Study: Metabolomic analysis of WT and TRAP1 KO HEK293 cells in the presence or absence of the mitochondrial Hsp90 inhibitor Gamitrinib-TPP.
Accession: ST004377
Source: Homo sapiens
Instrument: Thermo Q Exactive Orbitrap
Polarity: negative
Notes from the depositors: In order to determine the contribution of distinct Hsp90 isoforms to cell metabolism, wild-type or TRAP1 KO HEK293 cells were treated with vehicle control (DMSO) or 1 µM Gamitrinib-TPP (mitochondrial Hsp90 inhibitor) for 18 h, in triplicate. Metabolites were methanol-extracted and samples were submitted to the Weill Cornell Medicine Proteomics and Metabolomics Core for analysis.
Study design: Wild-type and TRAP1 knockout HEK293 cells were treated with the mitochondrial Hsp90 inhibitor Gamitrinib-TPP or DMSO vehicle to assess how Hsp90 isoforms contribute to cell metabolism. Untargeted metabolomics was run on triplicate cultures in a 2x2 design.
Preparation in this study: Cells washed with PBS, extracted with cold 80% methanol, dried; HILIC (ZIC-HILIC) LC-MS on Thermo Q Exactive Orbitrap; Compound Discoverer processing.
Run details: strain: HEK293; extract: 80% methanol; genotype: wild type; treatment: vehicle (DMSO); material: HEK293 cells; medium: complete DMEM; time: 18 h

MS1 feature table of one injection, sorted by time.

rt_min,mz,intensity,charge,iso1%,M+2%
18.97,246.981,1.2e5,-,-,-
18.97,263.013,8.2e4,-,-,-
18.97,222.028,6.1e4,-,-,-
18.97,250.948,5.5e4,-,-,-
19.70,149.009,8.6e4,-,-,-
19.70,175.025,8.2e4,-,-,-
19.70,165.986,7.0e4,-,-,-
19.70,191.020,6.2e4,-,-,-
19.70,115.004,5.9e4,-,-,-
19.70,349.979,5.0e4,-,-,-
19.70,196.984,4.2e4,-,-,-
19.70,139.001,4.1e4,-,-,-
19.70,217.003,3.7e4,-,-,-
19.72,103.004,2.3e5,1,3,-
19.72,72.993,6.6e4,-,-,-
19.72,155.002,6.6e4,-,-,-
19.72,96.970,5.5e4,-,-,-
19.72,88.988,3.8e4,-,-,-
19.72,118.999,3.1e4,-,-,-
19.72,88.004,2.8e4,-,-,-
19.79,119.035,3.0e4,-,-,-
19.84,146.966,4.5e4,-,-,-
19.86,103.004,1.9e5,-,-,-
19.86,83.025,1.4e5,-,-,-
19.86,72.993,8.7e4,-,-,-
19.86,119.035,5.6e4,-,-,-
19.86,116.929,4.0e4,-,-,-
19.86,88.988,4.0e4,-,-,-
19.86,99.020,3.0e4,-,-,-
19.86,84.009,2.7e4,-,-,-
19.93,165.986,1.3e5,-,-,-
19.95,172.958,9.8e4,-,-,-
19.95,128.036,6.3e4,-,-,-
19.98,96.009,3.2e4,-,-,-
20.00,155.002,1.7e5,-,-,-
20.02,75.009,4.1e5,-,-,-
20.02,83.025,2.4e5,-,-,-
20.02,85.004,6.8e4,-,-,-
20.02,126.965,5.3e4,-,-,-
20.02,112.004,4.7e4,-,-,-
